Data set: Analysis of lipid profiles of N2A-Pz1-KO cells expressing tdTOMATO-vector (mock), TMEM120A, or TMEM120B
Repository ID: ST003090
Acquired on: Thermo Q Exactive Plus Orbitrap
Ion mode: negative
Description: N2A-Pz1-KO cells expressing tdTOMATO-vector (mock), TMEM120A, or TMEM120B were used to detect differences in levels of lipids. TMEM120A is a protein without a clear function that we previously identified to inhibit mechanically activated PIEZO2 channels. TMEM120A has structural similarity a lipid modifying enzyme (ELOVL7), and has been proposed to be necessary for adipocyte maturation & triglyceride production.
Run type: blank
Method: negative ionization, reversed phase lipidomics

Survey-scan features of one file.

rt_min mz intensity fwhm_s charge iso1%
15.20 649.9533 2.4e4 4 - -
15.21 396.1460 7.0e4 147 - -
15.21 369.1269 4.7e4 22 - -
15.21 413.9080 2.1e4 11 - -
15.22 659.5956 2.9e4 13 - -
15.22 523.3307 1.9e4 4 - -
15.22 301.2171 1.8e4 3 - -
15.23 410.1616 6.8e4 178 - -
15.23 464.0149 2.2e4 12 - -
15.23 454.9905 1.8e4 8 - -
15.24 579.5991 4.8e4 11 - -
15.24 424.1772 4.5e4 68 - -
15.25 283.1550 2.4e4 6 - -
15.25 695.6568 1.9e4 6 - -
15.25 481.0213 1.7e4 9 - -
15.26 703.5677 5.3e4 9 1 49
15.26 229.1080 2.2e4 31 - -
15.26 259.1185 1.9e4 10 - -
15.26 213.0380 1.8e4 4 - -
15.26 613.5695 2.5e4 15 - -
15.26 213.0151 1.9e4 10 - -
15.27 386.8889 2.5e4 38 - -
15.27 285.0830 2.2e4 22 - -
15.27 290.0344 1.9e4 8 - -
15.28 593.6144 2.1e4 5 - -
15.28 403.9272 2.0e4 2 - -
15.29 257.1758 3.1e4 67 - -
15.29 652.9503 2.9e4 59 - -
15.29 348.2752 2.5e4 23 - -
15.29 344.0870 1.9e4 4 - -
15.29 298.2467 1.8e4 10 - -
15.30 431.8739 2.0e4 18 - -
15.30 481.1234 2.0e4 14 - -
15.30 475.1745 1.7e4 9 - -
15.30 219.8552 1.7e4 14 - -
15.31 394.9756 2.0e4 8 - -
15.31 281.1428 1.7e4 4 - -
15.32 293.8226 3.4e4 15 - -
15.32 626.8918 2.2e4 15 - -
15.32 428.2863 1.9e4 3 - -
15.32 363.2515 1.9e4 4 - -
15.32 241.9832 1.8e4 24 - -
15.32 350.1252 7.9e4 124 - -
15.32 313.1644 5.0e4 143 - -
15.32 201.1496 2.5e4 25 - -
15.32 432.8381 2.4e4 53 - -
15.32 493.8659 2.4e4 22 - -
15.32 306.9719 2.2e4 12 - -
15.32 318.2283 2.0e4 10 - -
15.32 435.1027 1.8e4 15 - -
15.32 407.2831 1.8e4 7 - -
15.33 365.2363 3.3e4 48 - -
15.33 282.9755 2.4e4 21 - -
15.33 273.8317 2.2e4 12 - -
15.33 243.1236 2.0e4 15 - -
15.33 624.5764 1.9e4 24 - -
15.33 383.1745 1.8e4 4 - -
15.33 299.0438 1.8e4 12 - -
15.33 278.1527 1.8e4 5 - -
15.34 383.3164 1.8e4 9 - -
15.34 303.1448 1.8e4 18 - -
15.35 347.8605 4.8e4 65 - -
15.35 382.1303 3.7e4 38 - -
15.35 473.2823 3.0e4 144 - -
15.35 423.2256 2.1e4 9 - -
15.35 243.1964 2.0e4 37 - -
15.36 257.9472 2.0e4 39 - -
15.37 589.5924 3.7e4 24 - -
15.37 480.4863 2.6e4 13 - -
15.37 481.4259 2.1e4 7 - -
15.37 344.0868 2.0e4 7 - -
15.37 344.8860 2.0e4 17 - -
15.37 221.0819 1.8e4 7 - -
15.38 320.9015 2.2e4 25 - -
15.38 453.3946 2.1e4 47 - -
15.38 411.3477 2.0e4 5 - -
15.38 405.1030 1.8e4 7 - -
15.38 240.0235 1.7e4 6 - -
15.38 724.7275 3.9e4 8 - -
15.39 320.9466 2.4e4 38 - -
15.39 309.2797 2.2e4 13 - -
15.39 464.9790 2.0e4 20 - -
15.39 239.0243 1.9e4 10 - -
15.39 283.0286 1.8e4 5 - -
15.40 262.8830 3.9e4 68 - -
15.40 315.1811 2.0e4 19 - -
15.40 387.0037 1.9e4 8 - -
15.40 665.6447 1.9e4 5 - -
15.40 225.1859 1.9e4 15 - -
15.40 371.9050 1.8e4 8 - -
15.41 282.2518 6.4e4 191 - -
15.41 709.7088 3.8e4 10 1 62
15.41 228.1604 3.4e4 18 - -
15.41 679.6621 2.7e4 16 - -
15.41 590.5957 2.5e4 16 - -
15.41 610.9036 1.9e4 10 - -
15.42 592.6114 6.2e4 19 - -
15.42 621.9221 4.7e4 14 - -
15.42 607.6303 2.4e4 14 - -
15.42 229.1808 2.2e4 13 - -
15.42 433.0447 2.1e4 23 - -
15.42 382.3767 1.8e4 6 - -
15.43 723.7243 5.6e4 13 - -
15.43 782.7263 2.1e4 11 - -
15.43 313.1752 1.9e4 8 - -
15.44 454.1045 1.9e4 13 - -
15.45 383.1426 3.8e4 56 - -
15.45 505.4985 2.6e4 13 - -
15.45 213.0152 2.5e4 11 - -
15.45 283.2279 2.4e4 17 - -
15.45 383.1745 2.0e4 7 - -
15.45 737.7032 2.0e4 10 - -
15.45 387.9556 1.8e4 4 - -
15.45 224.8268 1.8e4 11 - -
15.45 486.8974 7.5e4 285 - -
15.45 594.9631 5.9e4 404 - -
15.45 207.0122 2.3e4 16 - -
15.45 214.1893 2.1e4 21 - -
15.45 481.1234 1.8e4 7 - -
15.46 776.6177 5.5e4 48 - -
15.46 320.8415 4.8e4 70 - -
15.46 520.3508 4.2e4 34 - -
15.46 212.9884 2.5e4 30 - -
15.46 290.9845 2.2e4 6 - -
15.46 321.2103 1.9e4 13 - -
15.46 682.6366 1.9e4 9 - -
15.46 321.8138 1.8e4 20 - -
15.46 205.0391 1.8e4 11 - -
15.47 279.1633 3.3e4 13 - -
15.47 701.6438 2.2e4 7 - -
15.47 439.3790 2.1e4 26 - -
15.48 344.0913 4.2e4 13 - -
15.48 201.8020 4.1e4 47 - -
15.48 237.8613 2.7e4 81 - -
15.48 348.2752 2.5e4 15 - -
15.48 211.0587 2.4e4 21 - -
15.48 309.1734 2.2e4 11 - -
15.48 376.8765 1.9e4 6 - -
15.48 265.9468 1.8e4 28 - -
15.49 239.1288 7.0e4 5 - -
15.49 621.6465 3.7e4 16 - -
15.49 286.2022 2.3e4 10 - -
15.49 324.8357 2.0e4 8 - -
15.49 213.0380 2.0e4 5 - -
15.49 261.1342 1.7e4 8 - -
15.50 349.8575 3.3e4 42 - -
15.50 259.0641 2.3e4 5 - -
15.50 234.1580 1.9e4 16 - -
15.50 242.9800 1.7e4 7 - -
15.50 216.9557 1.7e4 20 - -
15.51 422.2133 2.2e4 21 - -
15.51 430.9461 1.8e4 5 - -
15.51 245.1029 1.8e4 9 - -
15.51 378.8002 1.7e4 6 - -
15.51 627.9120 4.7e4 52 - -
15.52 227.1289 2.4e4 30 - -
15.52 469.2026 2.3e4 36 - -
15.52 317.8671 1.9e4 22 - -
15.53 374.8795 3.3e4 38 - -
15.53 313.2383 2.6e4 72 - -
15.53 293.0283 2.2e4 29 - -
15.53 397.1494 1.7e4 8 - -
15.53 665.3544 1.7e4 4 - -
15.54 731.5989 2.8e4 11 1 59
15.55 239.0956 5.2e4 30 - -
15.55 466.3102 1.8e4 2 - -
15.55 694.9576 1.7e4 16 - -
15.56 429.0541 4.5e4 3 - -
15.56 316.9209 3.1e4 46 - -
15.56 409.1664 2.5e4 69 - -
15.56 285.2069 2.1e4 35 - -
15.56 408.0838 1.9e4 6 - -
15.56 263.1135 1.7e4 5 - -
15.57 257.8190 7.1e4 66 - -
15.57 264.8801 2.6e4 66 - -
15.57 344.0870 2.3e4 5 - -
15.57 290.9845 2.2e4 7 - -
15.57 707.6934 2.1e4 4 - -
15.57 206.9423 1.8e4 6 - -
15.58 285.0830 2.0e4 9 - -
15.58 319.8168 1.8e4 9 - -
15.58 269.8376 6.1e4 62 - -
15.58 209.9490 5.2e4 62 - -
15.58 273.8317 2.5e4 45 - -
15.58 355.1113 1.9e4 9 - -
15.58 426.9942 1.9e4 7 - -
15.59 290.0291 3.5e4 47 - -
15.59 721.7087 2.1e4 15 - -
15.59 269.1757 2.0e4 7 - -
15.59 512.9851 1.7e4 3 - -
15.60 238.9688 2.0e4 12 - -
15.60 343.1758 1.7e4 6 - -
15.61 255.8219 6.8e4 82 - -
15.61 255.1966 3.3e4 31 - -
15.62 298.1561 6.9e4 274 - -
15.62 751.7573 2.7e4 17 - -
15.62 235.8642 2.5e4 28 - -
15.63 322.8387 4.9e4 53 - -
15.63 323.1063 3.4e4 17 - -
15.63 651.9847 2.1e4 4 - -
15.63 213.0768 2.1e4 35 - -
15.63 453.3946 2.0e4 11 - -
15.63 411.3477 1.8e4 18 - -
15.63 394.9756 1.7e4 8 - -
15.64 315.2538 6.0e4 145 - -
15.64 319.2408 3.6e4 9 - -
15.64 216.8803 3.6e4 71 - -
15.64 428.2862 2.5e4 11 - -
15.64 304.9712 1.7e4 7 - -
15.65 765.7728 3.3e4 11 1 67
15.65 493.8659 2.0e4 8 - -
15.65 222.8298 1.9e4 12 - -
15.65 265.9468 1.9e4 9 - -
15.66 239.0956 5.0e4 19 - -
15.66 407.8162 2.7e4 56 - -
15.66 369.3008 2.6e4 49 - -
15.66 301.1655 2.2e4 22 - -
15.66 257.1393 2.2e4 14 - -
15.66 409.0667 2.1e4 17 - -
15.66 347.9655 2.0e4 22 - -
15.66 351.2205 1.9e4 5 - -
15.66 343.8644 1.9e4 27 - -
15.66 323.2201 1.9e4 13 - -
15.66 255.1031 1.8e4 57 - -
15.67 645.6551 7.1e4 16 - -
15.67 615.9285 2.9e4 48 - -
15.67 498.9694 2.5e4 32 - -
15.67 301.2171 2.3e4 6 - -
15.67 206.9215 2.2e4 50 - -
15.67 431.8738 2.0e4 7 - -
15.67 451.4517 1.8e4 12 - -
15.68 263.9496 4.8e4 108 - -
15.68 631.6397 3.3e4 11 - -
15.68 248.0799 2.4e4 3 - -
15.68 363.2514 2.2e4 16 - -
15.69 397.1583 3.0e4 52 - -
15.69 429.8768 3.0e4 17 - -
15.69 405.8191 2.9e4 58 - -
15.69 327.1907 1.7e4 8 - -
15.70 327.1801 5.0e4 260 - -
15.70 402.9904 1.8e4 10 - -
15.70 655.9427 3.9e4 5 - -
15.70 627.9480 2.2e4 43 - -
15.70 350.0255 2.1e4 28 - -
15.70 378.8002 2.0e4 11 - -
15.70 243.1965 1.9e4 17 - -
15.70 651.9847 1.9e4 4 - -
15.70 468.2816 1.8e4 15 - -
15.70 344.1272 1.8e4 3 - -
15.70 318.9740 1.7e4 12 - -
15.71 544.9654 3.2e4 8 - -
15.71 548.9127 1.7e4 15 - -
15.72 201.1132 4.8e4 42 - -
15.72 509.9745 1.8e4 6 - -
15.72 481.1235 1.7e4 19 - -
15.73 295.8196 3.6e4 105 - -
15.73 259.8160 3.0e4 33 - -
15.73 291.8990 2.2e4 17 - -
15.73 346.8830 1.7e4 21 - -
15.74 279.2329 6.0e4 247 - -
15.74 316.9074 4.2e4 18 - -
15.74 263.0715 3.5e4 77 - -
15.74 239.9871 2.9e4 57 - -
15.74 257.1393 2.2e4 22 - -
15.74 423.2257 2.0e4 24 - -
15.74 654.9227 1.9e4 21 - -
15.74 433.0446 1.8e4 5 - -
15.74 264.0301 1.8e4 25 - -
15.74 241.9832 1.8e4 9 - -
15.74 298.2467 1.8e4 8 - -
15.75 288.9976 7.7e4 453 - -
15.75 646.6585 3.1e4 19 - -
15.75 654.8864 2.2e4 21 - -
15.75 314.0779 1.9e4 8 - -
15.75 464.0149 1.7e4 7 - -
15.75 289.0135 1.7e4 10 - -
15.76 289.9019 5.4e4 62 - -
15.76 279.1270 1.9e4 9 - -
15.77 371.9050 1.9e4 18 - -
15.77 313.1914 1.9e4 5 - -
15.77 724.6832 1.9e4 7 - -
15.77 289.9926 4.4e4 35 - -
15.77 434.8647 2.0e4 27 - -
15.77 271.1914 1.7e4 4 - -
15.77 285.0830 1.7e4 4 - -
15.77 466.3103 1.7e4 4 - -
15.77 407.2831 1.7e4 9 - -
15.78 239.1289 7.8e4 23 - -
15.78 204.9245 4.8e4 22 - -
15.78 202.9397 3.6e4 34 - -
15.78 200.9609 2.2e4 5 - -
15.78 371.1239 2.0e4 5 - -
15.78 469.2025 1.9e4 5 - -
15.78 400.2549 1.8e4 8 - -
15.78 259.1185 1.8e4 16 - -
15.79 429.0539 4.7e4 10 - -
15.79 649.6775 2.5e4 12 - -
15.79 627.9481 2.2e4 8 - -
15.79 418.9372 1.8e4 5 - -
15.80 211.1339 4.9e4 82 - -
15.80 788.9771 3.0e4 12 - -
15.80 387.0036 2.3e4 6 - -
15.80 729.6761 2.2e4 5 - -
15.80 297.8168 2.1e4 32 - -
15.80 229.1080 2.1e4 24 - -
15.80 359.1838 2.1e4 7 - -
15.80 794.7626 2.0e4 8 - -
15.80 315.1811 1.9e4 9 - -
15.80 290.9845 1.9e4 10 - -
15.81 297.2433 7.9e4 408 - -
15.81 271.8347 6.4e4 68 - -
15.81 373.2745 2.9e4 73 - -
15.81 489.1901 2.0e4 8 - -
15.82 263.0352 5.8e4 190 - -
15.82 243.1794 5.3e4 70 - -
15.82 246.0383 1.8e4 4 - -
15.83 235.0403 2.6e4 103 - -
15.83 242.9800 2.3e4 17 - -
15.83 626.8918 2.1e4 26 - -
15.83 428.2862 1.9e4 10 - -
15.83 321.2103 1.8e4 22 - -
15.83 227.0925 3.3e4 15 - -
15.83 267.1601 2.9e4 208 - -
15.83 221.8523 2.9e4 59 - -
15.83 251.1482 1.8e4 3 - -
15.83 273.0979 1.7e4 18 - -
15.84 383.3165 2.5e4 33 - -
15.84 207.0122 2.4e4 19 - -
15.84 223.1339 2.1e4 22 - -
15.84 347.9655 1.9e4 3 - -
15.85 675.7037 7.0e4 22 1 52
15.85 539.5038 2.3e4 13 - -
15.85 306.9719 2.1e4 30 - -
15.85 304.9712 2.0e4 7 - -
15.85 665.3545 1.9e4 6 - -
15.85 373.9914 1.8e4 7 - -
15.86 299.2015 4.2e4 47 - -
15.86 241.9866 2.1e4 45 - -
15.86 355.1113 1.9e4 12 - -
15.86 269.1757 1.8e4 7 - -
15.86 315.1810 1.7e4 5 - -
15.87 673.6880 2.1e4 12 - -
15.87 383.1745 1.9e4 4 - -
15.87 344.1273 1.9e4 6 - -
15.88 464.9790 2.6e4 29 - -
15.88 293.0283 2.6e4 20 - -
15.88 793.8038 2.0e4 10 - -
15.88 373.2746 1.9e4 3 - -
15.88 236.9467 1.7e4 5 - -
15.88 264.0300 1.7e4 4 - -
15.89 225.1496 3.5e4 37 - -
15.89 380.7972 2.3e4 57 - -
15.89 454.9906 2.3e4 15 - -
15.89 808.8224 2.2e4 6 - -
15.89 239.1288 7.3e4 6 - -
15.89 292.0613 4.3e4 48 - -
15.89 229.1444 3.6e4 48 - -
15.89 418.3253 2.6e4 76 - -
15.89 426.9943 1.7e4 10 - -
15.90 277.1445 4.3e4 53 - -
15.90 411.3478 1.8e4 19 - -
15.91 379.2519 2.4e4 16 - -
15.91 327.2538 2.2e4 15 - -
15.91 300.9733 1.9e4 4 - -
15.91 500.9665 1.9e4 10 - -
15.91 378.8002 1.8e4 9 - -
15.91 412.2855 1.7e4 12 - -
15.92 807.8190 2.9e4 11 - -
15.93 269.2121 7.8e4 237 1 17
15.93 257.0145 4.1e4 77 - -
15.93 371.1240 2.1e4 7 - -
15.93 285.2069 2.1e4 16 - -
15.93 324.8357 1.9e4 15 - -
15.93 563.2576 1.7e4 8 - -
15.94 235.9791 1.9e4 19 - -
15.94 343.9085 1.9e4 18 - -
15.94 298.2467 1.8e4 12 - -
15.94 286.9275 1.8e4 9 - -
15.95 285.0830 2.0e4 8 - -
15.96 429.8768 2.3e4 42 - -
15.96 466.3103 2.2e4 7 - -
15.96 323.2201 1.8e4 15 - -
15.96 701.7189 6.6e4 16 - -
15.96 239.0954 4.8e4 4 - -
15.96 236.9467 2.1e4 6 - -
15.96 256.9340 1.9e4 10 - -
15.96 387.0036 1.8e4 4 - -
15.96 289.0134 1.8e4 15 - -
15.96 763.7572 1.7e4 5 - -
15.97 279.1634 4.0e4 23 - -
15.97 229.1808 2.3e4 35 - -
15.97 286.2022 2.0e4 37 - -
15.97 200.9609 1.9e4 20 - -
15.97 304.9712 1.9e4 12 - -
15.97 665.3543 1.7e4 5 - -
15.97 481.0214 1.7e4 9 - -
15.98 475.0300 2.6e4 25 - -
15.98 493.8660 2.1e4 13 - -
15.98 246.0383 1.8e4 7 - -
15.98 257.0041 1.7e4 5 - -
